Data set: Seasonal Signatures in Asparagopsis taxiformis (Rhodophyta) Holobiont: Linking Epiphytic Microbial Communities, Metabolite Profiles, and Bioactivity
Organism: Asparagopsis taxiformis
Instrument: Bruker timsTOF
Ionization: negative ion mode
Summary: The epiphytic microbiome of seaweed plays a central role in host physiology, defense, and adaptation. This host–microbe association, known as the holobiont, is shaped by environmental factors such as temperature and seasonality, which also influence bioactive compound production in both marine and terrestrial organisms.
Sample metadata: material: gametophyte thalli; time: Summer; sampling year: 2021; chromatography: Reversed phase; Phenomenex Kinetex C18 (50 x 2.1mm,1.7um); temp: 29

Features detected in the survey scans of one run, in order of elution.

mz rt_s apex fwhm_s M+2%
166.0178 28 1.9e4 7 -
314.8928 28 1.9e4 6 -
277.0059 28 1.9e4 11 -
128.0353 28 1.9e4 9 -
252.7956 28 1.8e4 6 -
340.9345 28 1.7e4 6 -
290.8484 28 1.7e4 6 -
184.9470 28 1.7e4 9 -
106.9808 28 1.6e4 9 -
310.7536 28 1.4e4 6 -
226.8995 28 1.4e4 9 -
282.9759 28 1.4e4 7 -
240.9089 28 1.3e4 7 -
543.1698 28 1.3e4 7 -
436.9250 28 1.2e4 7 -
228.8973 28 1.2e4 9 -
168.0336 28 1.2e4 10 -
272.7953 28 1.1e4 6 -
240.7836 28 1.1e4 6 -
464.9401 28 9.8e3 7 -
242.9059 28 8.8e3 7 -
209.0043 28 8.6e3 7 -
298.8675 28 8.5e3 6 -
242.7811 28 8.0e3 6 -
302.8810 28 6.8e3 7 -
434.9272 28 6.6e3 7 -
379.0901 28 5.3e3 9 -
286.8558 28 5.3e3 6 -
119.0349 28 5.1e3 11 -
238.7855 28 4.5e3 6 -
217.0350 28 3.5e3 7 -
126.9049 30 2.9e6 9 -
289.0697 30 5.1e5 9 33
347.0281 30 1.9e5 7 67
381.0051 30 1.8e5 7 -
223.0201 30 8.3e4 7 -
124.0074 30 7.6e4 9 -
392.9753 30 7.6e4 7 25
198.9754 30 6.7e4 7 33
390.9776 30 5.7e4 7 -
184.8635 30 5.3e4 7 -
305.0232 30 4.5e4 7 -
174.9311 30 4.4e4 7 -
243.0987 30 4.4e4 9 -
216.8329 30 4.3e4 6 -
152.0387 30 4.3e4 7 -
371.0720 30 4.0e4 7 -
276.7992 30 3.4e4 9 -
160.9218 30 3.2e4 7 -
601.1286 30 3.0e4 7 -
176.9280 30 3.0e4 7 -
162.9199 30 2.9e4 7 -
228.8132 30 2.7e4 8 -
214.8351 30 2.5e4 7 -
362.9814 30 2.4e4 6 -
387.0259 30 2.1e4 7 -
406.9831 30 2.1e4 7 -
603.1259 30 2.1e4 7 -
404.9859 30 2.1e4 7 -
351.0227 30 2.0e4 7 -
301.0574 30 1.9e4 7 -
507.1928 30 1.9e4 7 -
181.9659 30 1.8e4 7 -
208.9083 30 1.8e4 6 -
647.0758 30 1.6e4 7 -
138.0229 30 1.5e4 9 -
206.9943 30 1.3e4 7 -
220.8781 30 1.3e4 7 -
102.9569 30 1.2e4 18 -
645.0779 30 1.1e4 7 -
450.9332 30 1.0e4 7 -
299.0986 30 9.9e3 11 -
278.8366 30 9.7e3 7 -
218.8802 30 8.7e3 7 -
209.9971 30 8.0e3 7 -
395.1166 30 7.8e3 7 -
244.9224 30 7.7e3 7 -
239.9250 30 7.5e3 7 -
242.9233 30 7.3e3 7 -
211.8824 30 7.2e3 6 -
183.9628 30 6.7e3 7 -
149.0720 30 6.6e3 9 -
448.9354 30 6.5e3 7 -
303.0541 30 6.4e3 7 -
264.9533 30 5.8e3 7 -
325.1017 30 5.6e3 7 -
206.0104 30 5.5e3 7 -
350.1023 30 5.4e3 7 -
178.9250 30 5.2e3 7 -
484.9143 30 5.0e3 8 -
291.0075 30 4.7e3 7 -
196.0283 30 4.6e3 7 -
110.9757 30 4.6e3 7 -
266.9631 30 4.6e3 7 -
241.9218 30 4.5e3 7 -
377.0854 30 4.4e3 7 -
361.0129 30 4.4e3 7 -
126.0029 30 4.1e3 8 -
104.9537 30 4.0e3 13 -
225.9152 30 3.9e3 7 -
227.9133 30 3.8e3 7 -
116.0717 30 3.4e3 6 -
229.0484 30 3.4e3 9 -
172.8430 32 1.1e5 6 -
174.8408 32 5.7e4 8 -
170.8450 32 5.4e4 6 -
218.8310 32 4.3e4 6 -
152.9368 32 3.2e4 8 -
311.0512 32 3.0e4 8 -
121.0295 32 2.8e4 8 -
220.8292 32 2.7e4 8 -
154.9338 32 2.3e4 8 -
417.0864 32 2.0e4 8 -
128.8924 32 1.4e4 8 -
393.0431 32 1.3e4 8 -
258.9843 32 1.2e4 9 -
313.0481 32 1.1e4 6 -
130.8894 32 1.1e4 8 -
499.0903 32 1.1e4 9 -
130.0874 32 9.4e3 8 -
475.0456 32 9.3e3 6 -
428.9570 32 8.8e3 8 -
365.0316 32 7.4e3 8 -
260.9815 32 6.2e3 9 -
287.1400 32 5.7e3 6 -
340.9869 32 5.0e3 8 -
176.9811 34 6.5e4 9 44
335.0838 34 3.7e4 9 17
283.0288 34 2.8e4 9 17
318.9930 34 1.4e4 9 -
134.9706 34 9.7e3 6 -
162.9654 34 6.6e3 8 -
477.0965 34 4.8e3 9 -
206.9820 34 4.4e3 8 -
222.9287 34 4.3e3 8 -
220.9303 34 3.7e3 8 -
321.0678 34 3.6e3 7 -
201.0254 36 4.2e5 14 14
343.0369 36 4.5e4 10 31
187.0097 36 3.7e4 10 16
159.0148 36 3.3e4 10 17
276.9821 36 6.6e3 7 -
241.0179 36 5.6e3 7 -
269.0128 36 5.2e3 9 -
236.9924 36 4.8e3 11 -
162.8390 36 4.0e3 16 -
425.0400 36 3.9e3 7 -
117.0042 36 3.5e3 8 -
157.0356 37 2.4e4 13 15
301.0264 37 1.6e4 10 -
143.0201 37 1.5e4 11 -
329.0216 37 1.0e4 10 -
302.0282 37 6.4e3 8 -
303.0243 37 6.1e3 8 -
287.0109 37 4.2e3 8 -
330.0230 37 3.9e3 8 -
331.0197 37 3.5e3 7 -
115.0250 37 3.4e3 9 -
174.9925 39 8.1e3 47 -
359.0147 39 6.2e3 13 -
202.9875 39 3.9e3 36 -
217.0031 42 5.1e4 56 -
112.9855 48 6.1e3 31 -
194.9059 255 9.1e3 267 -
420.1872 257 3.5e3 7 -
222.9150 260 5.2e3 270 -
394.8509 271 3.4e3 176 -
328.8798 274 3.9e3 126 -
242.1763 287 5.0e3 10 -
412.6849 288 5.3e3 10 -
416.6809 288 4.6e3 11 -
414.6830 289 6.9e3 13 -
181.1346 303 1.3e5 9 -
221.0670 317 5.9e3 31 -
261.0597 317 5.7e3 27 -
239.0776 320 3.0e4 32 10
418.1995 326 1.3e5 10 3
440.1816 326 8.6e3 7 -
157.1234 327 1.2e4 8 -
293.1758 330 1.3e5 8 3
236.1054 330 4.5e4 8 -
221.1545 330 2.4e4 8 -
220.1467 330 1.1e4 6 -
315.1576 330 7.9e3 8 -
355.1502 330 4.4e3 6 -
461.1141 330 3.4e3 6 -
277.1811 335 1.6e4 8 -
309.1707 335 6.5e3 13 -
540.5798 338 5.9e3 26 -
538.5820 340 4.4e3 24 -
542.5778 341 4.2e3 25 -
327.0878 347 5.0e3 6 -
144.9755 349 4.5e3 64 -
122.9676 350 7.6e3 145 -
229.1015 356 4.4e3 7 -
188.9394 359 2.2e4 160 -
204.9133 359 3.3e3 124 -
206.9499 362 1.2e4 155 -
171.1389 362 5.5e3 7 -
100.9857 362 4.9e3 73 -
440.8603 363 3.8e3 83 -
209.1548 367 3.9e3 9 -
277.1810 369 2.5e5 7 2
299.1631 369 3.4e3 6 -
236.1090 370 9.8e3 11 -
495.2064 370 5.0e3 12 -
334.8963 372 1.2e4 130 -
400.8680 372 9.9e3 70 -
277.1445 373 1.1e4 7 -
206.1550 373 5.7e3 7 -
117.9287 376 4.4e3 139 -
116.9285 377 3.3e4 207 -
235.1214 377 3.2e4 7 -
221.1547 377 1.9e4 7 -
292.1918 377 1.5e4 7 -
294.9039 377 9.5e3 134 -
328.1685 377 4.1e3 6 -
352.2125 377 3.6e3 5 -
140.9782 378 4.2e3 137 -
228.9319 380 1.4e4 147 -
223.0285 380 6.7e3 7 -
312.9142 382 6.8e3 140 -
315.2544 384 3.9e3 8 -
162.9600 384 3.5e3 157 -
259.1916 388 5.3e3 36 -
271.2280 393 4.8e3 22 -
575.2530 393 3.5e3 7 -
256.1251 397 1.3e4 6 -
527.2531 399 2.8e4 7 -
445.1865 399 2.4e4 8 -
265.1083 399 1.1e4 8 -
771.3383 399 9.0e3 6 -
549.2352 399 6.3e3 7 -
145.0508 399 5.2e3 9 -
421.1420 399 4.7e3 8 -
385.1655 399 4.2e3 10 -
571.2168 399 3.8e3 8 -
115.0401 399 3.3e3 8 -
425.1578 399 3.3e3 8 -
544.9665 400 1.3e4 7 -
480.9703 400 5.3e3 7 -
298.1564 402 4.3e3 10 -
265.1481 403 1.4e5 6 4
367.2158 403 8.1e3 9 -
305.1405 403 5.5e3 6 -
411.1046 403 3.5e3 6 -
455.2417 403 3.5e3 10 -
297.1528 405 2.2e4 10 -
337.2055 406 4.4e3 7 -
263.1331 407 1.2e4 7 -
291.1999 407 1.0e4 11 -
553.2684 407 9.0e3 6 -
529.2569 410 1.5e4 7 -
395.2435 410 7.9e3 7 -
269.1330 411 1.6e4 7 -
269.2122 411 4.6e3 22 -
349.1021 412 9.0e3 7 -
276.1408 413 6.7e3 9 -
594.9633 413 5.9e3 7 -
270.1405 416 2.6e5 7 -
563.2690 416 3.8e4 7 15
541.2867 416 3.3e4 7 13
271.1403 416 3.2e4 7 -
603.2613 416 1.1e4 7 -
669.2333 416 6.0e3 7 -
311.1685 418 9.0e4 11 5
483.2724 418 1.5e4 6 -
351.1609 418 5.1e3 11 -
457.1247 418 4.5e3 10 -
351.2208 419 2.0e4 7 -
309.1740 421 1.1e4 6 -
274.1812 421 5.4e3 9 -
381.2317 421 4.8e3 7 -
199.1701 422 2.1e4 7 -
531.2728 423 6.0e3 6 -
305.2157 423 5.6e3 12 -
283.1485 423 4.1e3 9 -
365.1641 423 3.4e3 24 -
392.2478 425 4.2e3 7 -
705.2117 425 4.0e3 13 -
481.2568 426 3.8e4 6 -
599.2478 426 1.7e4 10 12
639.2404 426 7.0e3 13 -
637.2870 426 6.1e3 10 -
297.2435 426 6.1e3 12 -
498.2621 426 5.7e3 7 -
659.2694 426 4.3e3 10 -
555.2842 428 7.5e5 7 8
277.1485 428 6.6e5 6 -
278.1483 428 7.9e4 7 -
577.2684 428 4.1e4 10 -
353.2003 428 7.4e3 7 -
271.2280 428 6.3e3 7 -
655.2105 428 4.5e3 7 -
613.2425 428 4.2e3 9 -
617.2773 429 6.6e3 12 -
312.2546 431 4.2e3 6 -
325.1843 432 1.4e5 11 5
483.2725 432 7.4e4 7 5
639.4112 432 9.1e3 7 -
505.2542 432 7.1e3 7 -
365.1751 433 8.6e3 7 -
362.2370 433 5.7e3 6 -
449.1592 433 4.3e3 10 -
397.2264 433 4.0e3 6 -
293.1786 435 2.0e4 7 -
581.3004 435 1.3e4 6 -
471.1412 435 3.9e3 12 -
421.2262 436 6.2e4 6 6
385.2593 436 5.2e3 7 -
595.3848 436 4.4e3 8 -
531.3168 436 4.0e3 7 -
284.1565 438 5.8e4 8 -
285.1558 438 8.1e3 8 -
569.3181 438 7.4e3 8 -
591.3002 438 7.1e3 8 -
295.2283 438 5.2e3 11 -
365.2367 438 3.5e3 5 -
326.2700 438 3.4e3 5 -
509.2882 439 1.1e4 8 -
299.2591 439 5.3e3 15 -
487.3426 440 3.8e4 8 7
435.2754 440 3.6e3 8 -
460.3063 442 1.0e4 7 -
287.2228 442 1.0e4 59 -
524.2778 443 1.2e4 7 -
206.9499 443 6.0e3 65 -
522.2602 443 3.7e3 5 -
500.2780 444 1.9e4 7 -
225.1858 444 4.8e3 8 -
339.1999 447 1.6e5 11 6
379.1923 447 1.1e4 11 -
485.1569 447 5.6e3 11 -
463.1745 447 4.7e3 11 -
397.2026 447 3.3e3 10 -
609.4006 448 2.1e4 7 10
291.1642 448 5.1e3 10 -
179.0561 448 4.8e3 7 -
435.3115 448 4.6e3 7 -
631.3824 448 3.5e3 7 -
653.3753 451 1.2e4 6 -
213.1860 451 7.9e3 7 -
713.3959 451 6.9e3 7 -
653.3013 451 5.0e3 6 -
675.3570 451 3.7e3 6 -
477.3583 451 3.7e3 6 -
449.3270 452 7.1e3 7 -
337.2056 453 1.4e4 6 -
188.9394 456 1.3e4 62 -
583.3154 456 1.1e4 7 -
523.3044 456 4.2e3 7 -
369.3006 456 3.7e3 10 -
719.3675 457 4.4e3 7 -
437.2905 457 3.4e3 10 -
313.2384 458 9.9e3 8 -
228.9319 458 6.2e3 60 -
297.2435 459 1.2e4 13 -
381.2315 461 1.1e4 6 -
526.2932 461 6.0e3 6 -
473.2819 462 1.7e4 5 -
554.3461 462 6.7e3 6 -
465.3581 462 4.1e3 8 -
463.3425 463 5.5e3 6 -
623.4163 466 1.2e5 8 10
299.2018 466 4.0e4 8 -
645.3980 466 1.6e4 8 -
179.0560 466 1.4e4 8 -
459.3115 466 1.1e4 6 -
478.2936 466 6.8e3 8 -
425.2580 466 6.5e3 4 -
547.3371 466 4.9e3 8 -
681.3744 466 4.7e3 6 46
443.3526 466 4.0e3 5 -
659.3923 466 3.5e3 5 -
321.2105 467 5.9e3 5 -
469.2843 468 4.0e3 6 -
528.3086 471 6.0e3 7 -
299.2592 471 4.0e3 8 -
233.1547 472 1.3e4 6 -
239.2018 473 1.1e4 8 -
306.1893 473 7.9e3 5 -
255.2330 474 8.4e4 10 2
463.3428 474 1.4e4 7 -
639.4098 474 6.8e3 6 -
477.3580 477 3.6e4 7 6
327.2904 477 2.1e4 6 -
561.3400 477 3.2e3 5 -
301.2172 478 7.8e3 7 -
227.2017 479 1.8e5 6 -
662.2330 482 3.9e3 7 -
504.3092 483 1.8e4 7 -
277.2175 484 6.8e3 11 -
250.1451 486 4.7e3 5 -
491.3225 487 6.6e3 6 -
551.3441 487 4.5e3 6 -
461.3267 487 3.6e3 5 -
527.2988 487 3.2e3 6 -
475.3422 489 3.6e3 5 -
530.3243 489 3.3e3 4 -
419.3161 492 3.4e3 7 -
